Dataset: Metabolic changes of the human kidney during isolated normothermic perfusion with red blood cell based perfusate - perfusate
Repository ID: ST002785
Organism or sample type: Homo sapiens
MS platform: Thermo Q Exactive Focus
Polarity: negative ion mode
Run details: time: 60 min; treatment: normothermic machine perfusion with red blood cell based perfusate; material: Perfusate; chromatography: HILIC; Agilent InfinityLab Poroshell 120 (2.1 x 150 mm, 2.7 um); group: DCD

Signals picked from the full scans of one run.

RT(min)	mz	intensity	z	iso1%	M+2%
12.90	659.986	5.2e4	-	-	-
12.90	253.217	3.1e4	-	-	-
12.90	205.071	6.2e4	-	-	-
12.90	605.955	3.4e4	-	-	-
12.90	169.011	3.1e4	-	-	-
12.91	166.022	1.9e5	-	-	-
12.91	370.061	1.8e5	1	13	-
12.91	466.014	1.5e5	-	-	-
12.91	189.077	8.5e4	-	-	-
12.91	158.046	8.3e4	-	-	-
12.91	143.023	6.1e4	-	-	-
12.91	115.004	5.3e4	-	-	-
12.91	164.011	4.8e4	-	-	-
12.91	290.107	4.3e4	-	-	-
12.91	113.024	3.3e4	-	-	-
12.91	160.061	3.1e4	-	-	-
12.92	161.045	2.7e5	-	-	-
12.92	247.990	1.7e5	-	-	-
12.92	132.030	3.8e4	-	-	-
12.92	306.876	3.5e4	-	-	-
12.92	703.950	3.2e4	-	-	-
12.92	115.007	2.7e5	-	-	-
12.92	157.050	1.4e5	-	-	-
12.92	287.397	6.2e4	-	-	-
12.92	307.876	3.8e4	-	-	-
12.92	159.030	3.7e4	-	-	-
12.92	178.980	3.6e4	-	-	-
12.93	133.014	2.3e5	-	-	-
12.93	177.040	1.6e5	-	-	-
12.93	163.024	1.3e5	-	-	-
12.93	162.041	9.2e4	-	-	-
12.93	103.004	7.3e4	-	-	-
12.93	235.953	6.8e4	-	-	-
12.93	151.040	3.2e4	-	-	-
12.93	305.875	7.2e4	-	-	-
12.93	174.041	3.9e4	-	-	-
12.94	182.094	8.6e4	-	-	-
12.94	173.045	4.1e4	-	-	-
12.94	188.966	3.8e4	-	-	-
12.94	315.041	2.3e5	1	13	-
12.94	178.963	4.4e4	-	-	-
12.94	119.061	3.3e4	-	-	-
12.94	149.108	3.1e4	-	-	-
12.95	191.056	8.4e4	-	-	-
12.95	190.035	7.5e4	-	-	-
12.95	149.009	6.7e4	-	-	-
12.95	174.907	6.5e4	-	-	-
12.95	143.035	4.0e4	-	-	-
12.95	172.088	3.6e4	-	-	-
12.95	76.979	5.7e4	-	-	-
12.95	406.840	4.4e4	-	-	-
12.95	343.820	3.7e4	-	-	-
12.96	141.063	1.9e5	-	-	-
12.97	175.019	2.8e5	-	-	-
12.97	205.035	1.7e5	-	-	-
12.97	353.010	3.4e4	-	-	-
12.97	82.003	3.3e4	-	-	-
12.98	270.062	4.5e4	-	-	-
12.98	111.009	9.9e4	-	-	-
12.98	158.970	4.7e4	-	-	-
12.98	344.319	4.2e4	-	-	-
12.98	161.108	3.8e4	-	-	-
12.98	140.981	3.5e4	-	-	-
12.99	209.030	6.9e4	-	-	-
12.99	175.005	6.6e4	-	-	-
12.99	140.971	1.7e5	-	-	-
12.99	343.994	5.7e4	-	-	-
12.99	210.088	3.1e4	-	-	-
13.00	174.893	2.6e5	-	-	-
13.00	125.900	4.6e4	-	-	-
13.00	196.863	3.8e4	-	-	-
13.00	140.987	6.6e4	-	-	-
13.00	156.893	4.3e4	-	-	-
13.00	315.254	3.9e4	-	-	-
13.00	214.911	3.8e4	-	-	-
13.01	293.088	4.0e4	-	-	-
13.02	388.876	7.2e4	-	-	-
13.02	85.029	6.5e4	-	-	-
13.02	221.066	3.1e4	-	-	-
13.02	175.018	2.8e5	-	-	-
13.02	141.062	1.6e5	-	-	-
13.02	216.854	7.0e4	-	-	-
13.02	174.012	6.5e4	-	-	-
13.03	172.088	3.3e4	-	-	-
13.03	548.866	2.2e5	-	-	-
13.03	768.790	3.4e4	-	-	-
13.03	173.045	3.1e4	-	-	-
13.03	151.040	3.1e4	-	-	-
13.04	123.902	1.2e5	-	-	-
13.04	193.023	7.9e4	-	-	-
13.04	207.014	4.6e4	-	-	-
13.05	140.973	1.3e5	-	-	-
13.05	156.893	4.4e4	-	-	-
13.05	196.865	3.7e4	-	-	-
13.06	202.035	4.3e4	-	-	-
13.07	115.007	3.0e5	-	-	-
13.08	194.409	6.4e4	-	-	-
13.08	125.900	4.3e4	-	-	-
13.08	164.011	3.9e4	-	-	-
13.08	145.077	3.2e4	-	-	-
